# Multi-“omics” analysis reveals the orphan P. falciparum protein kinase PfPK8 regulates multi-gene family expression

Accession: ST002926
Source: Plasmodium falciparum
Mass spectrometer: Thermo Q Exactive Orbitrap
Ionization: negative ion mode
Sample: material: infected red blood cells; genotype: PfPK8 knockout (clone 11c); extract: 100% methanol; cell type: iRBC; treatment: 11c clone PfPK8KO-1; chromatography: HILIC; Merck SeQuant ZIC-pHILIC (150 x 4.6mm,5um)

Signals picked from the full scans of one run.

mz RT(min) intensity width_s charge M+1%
223.040 3.87 1.1e5 7 - -
351.327 3.88 2.1e5 10 - -
394.772 3.88 2.1e5 6 - -
330.273 3.88 1.8e5 12 - -
327.290 3.88 8.6e4 9 - -
87.394 3.90 2.1e5 4 - -
313.239 3.91 2.8e5 14 - -
355.249 3.91 2.7e5 9 - -
255.277 3.91 2.6e5 9 - -
299.026 3.91 2.6e5 30 - -
248.080 3.91 2.4e5 12 - -
507.273 3.91 2.2e5 10 - -
241.039 3.93 3.9e5 16 - -
464.096 3.93 1.8e5 6 - -
762.509 3.94 5.2e5 19 1 49
163.062 3.94 4.8e5 25 - -
251.096 3.94 2.0e5 5 - -
497.290 3.94 1.9e5 9 - -
284.300 3.94 1.8e5 11 - -
339.254 3.94 1.7e5 10 - -
369.265 3.94 1.0e5 4 - -
168.990 3.94 9.3e4 6 - -
304.237 3.96 4.9e5 16 - -
325.239 3.96 2.4e5 12 - -
239.129 3.96 1.5e5 8 - -
311.259 3.96 8.7e4 17 - -
463.096 3.98 3.5e5 12 - -
213.161 3.98 2.5e5 59 - -
491.091 3.98 1.7e5 10 - -
185.112 3.98 9.4e4 10 - -
271.118 3.98 7.6e4 16 - -
681.529 3.98 6.5e4 8 - -
299.222 3.99 4.2e5 12 - -
285.223 3.99 3.0e5 22 - -
112.994 3.99 2.9e5 7 - -
327.217 3.99 2.8e5 10 - -
341.233 3.99 2.3e5 14 - -
417.072 3.99 1.7e5 12 - -
277.144 3.99 1.4e5 10 - -
91.288 3.99 9.1e4 4 - -
485.278 3.99 6.0e4 8 - -
149.009 4.01 4.3e5 30 - -
791.542 4.01 2.7e5 5 - -
636.494 4.01 1.6e5 12 - -
895.592 4.01 1.1e5 10 - -
369.302 4.01 8.8e4 11 - -
131.091 4.01 5.6e4 11 - -
225.186 4.02 2.7e5 9 - -
390.078 4.02 2.5e5 14 - -
213.186 4.04 4.8e5 11 1 15
283.290 4.04 4.1e5 6 - -
91.022 4.04 4.0e5 28 - -
313.202 4.04 3.8e5 9 - -
299.259 4.04 3.6e5 12 - -
802.561 4.04 3.2e5 7 - -
841.545 4.04 2.7e5 17 - -
277.181 4.04 2.5e5 8 - -
668.555 4.04 2.4e5 20 - -
685.506 4.04 2.0e5 9 - -
391.075 4.04 2.0e5 15 - -
373.044 4.04 1.9e5 25 - -
651.521 4.04 1.6e5 7 - -
90.953 4.04 1.6e5 5 - -
355.285 4.04 1.4e5 15 - -
611.489 4.04 1.3e5 3 - -
241.145 4.04 1.3e5 7 - -
689.541 4.04 1.3e5 7 - -
287.223 4.04 7.8e4 4 - -
112.997 4.04 7.4e4 7 - -
826.562 4.04 7.1e4 8 - -
227.211 4.04 6.8e4 8 - -
157.051 4.04 6.6e4 12 - -
315.076 4.05 4.5e5 30 - -
255.204 4.05 4.4e5 5 - -
281.215 4.05 4.0e5 5 - -
166.040 4.05 3.9e5 24 - -
167.038 4.05 3.0e5 24 - -
443.248 4.05 2.7e5 35 - -
311.223 4.05 2.5e5 8 - -
255.270 4.05 2.4e5 5 - -
687.521 4.05 2.4e5 10 - -
536.505 4.05 2.1e5 14 1 55
270.215 4.07 1.3e5 9 - -
221.155 4.07 6.7e4 19 - -
299.187 4.08 4.7e5 9 1 16
170.131 4.08 2.7e5 5 - -
294.179 4.08 2.0e5 8 - -
723.505 4.08 1.5e5 19 - -
710.479 4.08 1.5e5 21 - -
225.150 4.08 1.5e5 7 - -
897.608 4.08 1.2e5 8 - -
803.567 4.08 1.2e5 6 - -
285.245 4.08 1.0e5 5 - -
90.729 4.08 6.9e4 6 - -
309.172 4.08 6.4e4 14 - -
401.292 4.08 5.9e4 12 - -
103.040 4.08 5.4e4 5 - -
737.496 4.10 4.1e5 23 - -
271.228 4.10 3.4e5 11 - -
866.557 4.10 3.0e5 19 1 57
283.192 4.10 2.8e5 11 - -
750.546 4.10 2.8e5 44 - -
90.953 4.10 1.8e5 18 - -
609.474 4.10 1.5e5 10 - -
814.526 4.10 1.3e5 10 - -
244.138 4.10 1.3e5 7 - -
327.182 4.10 1.1e5 5 - -
167.020 4.10 1.1e5 20 - -
239.069 4.10 7.4e4 8 - -
309.223 4.10 5.6e4 7 - -
241.181 4.11 5.8e5 8 - -
285.171 4.11 5.2e5 9 - -
664.525 4.11 4.7e5 27 - -
91.177 4.11 4.5e5 72 - -
635.489 4.11 3.8e5 20 - -
497.335 4.11 3.3e5 19 - -
341.269 4.11 2.4e5 11 - -
702.508 4.11 2.4e5 48 - -
91.289 4.11 2.2e5 78 - -
728.524 4.11 2.0e5 27 - -
221.049 4.11 1.9e5 6 - -
894.587 4.11 1.7e5 16 - -
267.161 4.11 1.7e5 8 - -
698.480 4.11 1.7e5 13 - -
722.513 4.11 1.6e5 9 - -
211.134 4.11 1.6e5 12 - -
343.053 4.11 1.4e5 16 - -
828.579 4.11 1.4e5 9 - -
800.547 4.11 1.3e5 8 - -
671.467 4.11 6.6e4 21 - -
173.082 4.11 6.5e4 7 - -
93.844 4.11 6.5e4 17 - -
302.221 4.11 5.7e4 6 - -
88.286 4.11 5.4e4 11 - -
669.559 4.11 5.4e4 10 - -
667.551 4.13 5.7e5 23 - -
185.155 4.13 5.5e5 10 - -
870.585 4.13 4.6e5 27 1 48
791.536 4.13 4.1e5 11 - -
269.176 4.13 3.0e5 10 - -
659.490 4.13 2.6e5 16 - -
646.615 4.13 2.5e5 28 - -
662.509 4.13 2.5e5 19 - -
832.576 4.13 2.1e5 38 - -
896.602 4.13 1.8e5 16 - -
731.543 4.13 1.7e5 14 - -
91.174 4.13 1.3e5 43 - -
830.590 4.13 1.3e5 9 - -
727.517 4.13 1.1e5 14 - -
91.064 4.13 8.6e4 13 - -
94.291 4.13 7.9e4 11 - -
94.067 4.13 7.7e4 4 - -
215.165 4.13 6.4e4 11 - -
688.489 4.15 3.8e5 26 1 41
315.254 4.15 1.4e5 6 - -
752.517 4.15 1.4e5 8 - -
751.547 4.15 1.2e5 16 - -
315.218 4.15 1.2e5 13 - -
225.025 4.16 5.4e5 33 - -
703.512 4.16 1.3e5 24 - -
197.118 4.16 1.1e5 9 - -
729.528 4.16 9.8e4 18 - -
259.192 4.16 6.8e4 8 - -
259.155 4.16 6.6e4 8 - -
498.339 4.16 6.5e4 15 - -
228.124 4.16 5.8e4 13 - -
254.076 4.18 1.5e5 10 - -
272.159 4.18 1.1e5 7 - -
830.553 4.18 9.7e4 9 - -
780.540 4.19 3.0e5 38 1 40
163.124 4.19 2.0e5 7 - -
700.500 4.19 2.0e5 21 - -
279.124 4.19 1.5e5 23 - -
311.237 4.19 1.2e5 18 - -
313.166 4.19 1.2e5 7 - -
214.145 4.19 1.1e5 7 - -
644.599 4.19 9.8e4 16 - -
257.212 4.21 1.2e5 9 - -
301.202 4.21 1.2e5 11 - -
674.482 4.21 1.1e5 9 - -
285.065 4.21 1.0e5 7 - -
271.155 4.22 4.3e5 10 - -
376.279 4.22 3.1e5 24 - -
357.301 4.22 2.1e5 44 1 28
872.599 4.22 1.7e5 19 - -
833.584 4.22 1.4e5 8 - -
183.139 4.22 1.3e5 4 - -
201.150 4.22 1.2e5 7 - -
746.565 4.22 1.1e5 17 - -
245.140 4.22 1.0e5 14 - -
281.208 4.22 1.0e5 7 - -
242.140 4.22 9.4e4 11 - -
809.577 4.22 9.0e4 15 - -
193.100 4.22 5.8e4 10 - -
221.082 4.24 3.7e5 35 - -
413.197 4.24 1.6e5 17 - -
112.974 4.24 1.5e5 5 - -
85.029 4.24 1.3e5 25 - -
239.085 4.24 1.1e5 9 - -
273.134 4.24 9.2e4 11 - -
100.986 4.24 8.1e4 42 - -
233.155 4.25 2.7e5 59 - -
255.160 4.25 2.5e5 11 - -
112.979 4.25 1.9e5 11 - -
835.596 4.25 1.9e5 21 - -
726.510 4.25 1.7e5 17 - -
187.134 4.25 1.4e5 5 - -
245.176 4.25 1.0e5 12 - -
253.144 4.27 1.8e5 10 - -
243.197 4.27 1.4e5 10 - -
520.267 4.27 9.0e4 6 - -
522.284 4.28 3.8e5 13 1 31
301.166 4.28 2.9e5 31 - -
299.150 4.28 7.9e4 12 - -
296.259 4.28 7.6e4 16 - -
697.482 4.28 7.6e4 14 - -
213.150 4.30 5.8e5 10 1 18
524.299 4.30 4.7e5 15 1 26
206.163 4.30 1.4e5 32 - -
183.103 4.30 1.0e5 10 - -
185.112 4.30 9.8e4 5 - -
168.116 4.30 9.0e4 5 - -
257.139 4.32 4.9e5 12 - -
835.605 4.32 2.1e5 32 - -
619.289 4.32 1.7e5 8 - -
177.121 4.32 1.1e5 5 - -
337.239 4.32 1.1e5 5 - -
601.326 4.32 9.0e4 5 - -
225.113 4.32 8.9e4 7 - -
617.273 4.32 8.0e4 10 - -
313.239 4.33 4.1e5 10 - -
647.619 4.33 1.2e5 9 - -
179.057 4.33 1.2e5 9 - -
287.186 4.33 9.2e4 24 - -
752.517 4.33 8.0e4 10 - -
719.536 4.33 7.0e4 20 - -
156.116 4.35 2.5e5 10 - -
241.145 4.35 2.4e5 12 - -
808.573 4.35 2.3e5 50 - -
595.289 4.35 1.3e5 7 - -
273.171 4.35 9.3e4 8 - -
394.270 4.35 8.5e4 6 - -
834.524 4.35 8.3e4 12 - -
405.313 4.35 6.8e4 7 - -
229.181 4.36 1.1e5 8 - -
231.160 4.36 1.0e5 9 - -
820.734 4.36 9.7e4 6 - -
763.565 4.38 4.5e5 38 - -
600.324 4.38 2.7e5 15 - -
735.531 4.38 8.3e4 20 - -
498.291 4.38 6.7e4 9 - -
222.086 4.38 6.5e4 5 - -
285.134 4.39 9.7e4 9 - -
453.336 4.39 8.6e4 6 - -
313.119 4.39 6.9e4 7 - -
258.143 4.39 6.1e4 12 - -
336.327 4.41 2.7e5 116 - -
571.289 4.41 2.4e5 13 1 29
296.296 4.41 9.5e4 7 - -
796.566 4.42 2.1e5 78 - -
103.040 4.44 6.7e4 18 - -
199.134 4.45 5.4e5 10 1 14
187.007 4.45 4.7e5 37 1 6
243.124 4.45 3.6e5 15 - -
173.118 4.45 2.8e5 16 - -
94.980 4.45 1.6e5 27 - -
114.990 4.45 7.2e4 14 - -
269.139 4.45 6.9e4 17 - -
698.481 4.45 6.7e4 13 - -
202.091 4.45 6.6e4 5 - -
237.080 4.45 5.5e4 11 - -
208.062 4.47 3.4e5 10 1 10
255.269 4.47 1.0e5 4 - -
164.072 4.47 9.0e4 12 - -
897.608 4.47 7.5e4 21 - -
401.291 4.47 6.9e4 15 - -
149.108 4.48 2.6e5 12 - -
112.977 4.48 2.5e5 14 - -
255.205 4.48 2.3e5 7 - -
255.255 4.48 2.3e5 8 - -
125.097 4.48 9.4e4 10 - -
283.306 4.48 8.2e4 6 - -
231.124 4.48 8.1e4 7 - -
277.144 4.48 7.8e4 18 - -
405.263 4.48 7.5e4 6 - -
299.223 4.50 4.2e5 10 1 19
393.769 4.50 1.8e5 31 2 52
239.140 4.50 7.6e4 44 - -
211.098 4.51 1.6e5 8 - -
834.527 4.51 9.2e4 16 - -
217.145 4.51 8.3e4 8 - -
117.056 4.53 1.8e5 44 - -
224.093 4.53 1.8e5 12 - -
215.165 4.53 1.6e5 9 - -
703.513 4.53 1.1e5 18 - -
701.509 4.53 9.9e4 17 - -
90.953 4.53 9.2e4 9 - -
341.233 4.53 7.8e4 8 - -
824.588 4.53 7.5e4 9 - -
226.181 4.53 7.4e4 8 - -
227.129 4.54 2.9e5 15 - -
163.077 4.54 2.4e5 12 - -
91.022 4.54 1.5e5 19 - -
271.119 4.54 9.9e4 15 - -
259.155 4.54 8.2e4 11 - -
170.113 4.54 7.6e4 14 - -
88.286 4.54 6.2e4 10 - -
88.040 4.54 6.0e4 6 - -
283.223 4.56 1.1e5 11 - -
759.578 4.56 5.5e4 12 - -
526.294 4.58 1.3e5 9 - -
280.265 4.59 4.1e5 63 - -
874.677 4.59 7.4e4 9 - -
887.564 4.59 6.6e4 12 - -
400.253 4.59 6.0e4 32 - -
404.761 4.61 1.0e5 10 - -
112.999 4.61 8.2e4 11 - -
137.941 4.61 5.6e4 14 - -
282.280 4.62 9.2e4 16 - -
153.092 4.62 7.0e4 27 - -
110.008 4.62 6.8e4 8 - -
284.114 4.62 6.2e4 8 - -
152.018 4.64 1.1e5 17 - -
91.174 4.64 9.1e4 101 - -
419.258 4.64 5.5e4 6 - -
500.279 4.65 1.6e5 13 1 20
94.068 4.65 7.7e4 19 - -
751.548 4.67 8.3e4 13 - -
90.953 4.67 7.8e4 7 - -
435.252 4.67 6.0e4 12 - -
285.207 4.69 5.4e5 8 1 16
478.294 4.69 5.1e5 14 1 24
185.119 4.69 4.4e5 11 1 14
142.100 4.69 4.1e5 9 - -
584.357 4.69 2.8e5 16 1 30
112.978 4.69 2.7e5 7 - -
283.231 4.69 1.8e5 7 - -
255.125 4.69 7.4e4 8 - -
566.347 4.69 6.6e4 10 - -
178.095 4.69 5.8e4 6 - -
229.108 4.70 3.5e5 16 - -
480.310 4.70 3.0e5 14 1 23
294.179 4.70 1.1e5 14 - -
111.082 4.70 9.8e4 6 - -
281.264 4.70 9.6e4 29 - -
554.347 4.70 9.1e4 9 - -
570.379 4.70 8.4e4 7 - -
312.299 4.70 6.7e4 9 - -
327.218 4.70 6.4e4 7 - -
582.342 4.72 4.9e5 15 1 34
476.279 4.72 2.4e5 12 1 27
242.176 4.72 2.3e5 8 - -
580.326 4.72 1.7e5 12 1 32
386.238 4.72 1.7e5 57 - -
201.150 4.72 1.4e5 7 - -
393.263 4.72 5.5e4 16 - -
540.331 4.73 4.1e5 12 1 32
257.103 4.73 9.1e4 9 - -
163.105 4.73 7.9e4 13 - -
197.082 4.73 7.2e4 10 - -
213.113 4.75 4.3e5 8 - -
448.308 4.75 3.0e5 8 1 41
99.045 4.75 9.5e4 34 - -
464.315 4.75 8.3e4 10 - -
436.283 4.75 7.3e4 9 - -
474.263 4.76 2.0e5 10 1 35
391.286 4.76 1.8e5 7 - -
245.139 4.76 1.1e5 9 - -
485.262 4.76 1.1e5 6 - -
254.249 4.76 1.1e5 19 - -
203.129 4.76 8.8e4 13 - -
255.114 4.76 8.7e4 6 - -
215.093 4.78 5.4e5 7 - -
135.092 4.78 4.0e5 7 - -
568.363 4.78 1.5e5 13 - -
214.145 4.78 1.4e5 8 - -
187.134 4.78 1.4e5 6 - -
313.202 4.78 1.4e5 7 - -
156.098 4.78 1.2e5 6 - -
159.103 4.78 1.0e5 14 - -
331.188 4.78 9.9e4 5 - -
135.594 4.78 9.1e4 3 - -
134.061 4.78 8.2e4 5 - -
90.953 4.78 7.5e4 9 - -
243.172 4.78 7.3e4 6 - -
155.072 4.78 7.3e4 9 - -
331.130 4.78 6.3e4 6 - -
211.145 4.78 5.7e4 5 - -
526.317 4.80 3.8e5 10 1 32
178.051 4.80 3.4e5 7 - -
542.347 4.80 2.5e5 8 - -
336.654 4.80 2.1e5 7 - -
154.087 4.80 1.9e5 7 - -
590.294 4.80 1.7e5 5 - -
512.301 4.80 1.6e5 7 - -
145.087 4.80 1.5e5 6 - -
189.113 4.80 1.5e5 6 - -
97.066 4.80 1.4e5 6 - -
241.108 4.80 1.2e5 6 - -
141.056 4.80 8.8e4 9 - -
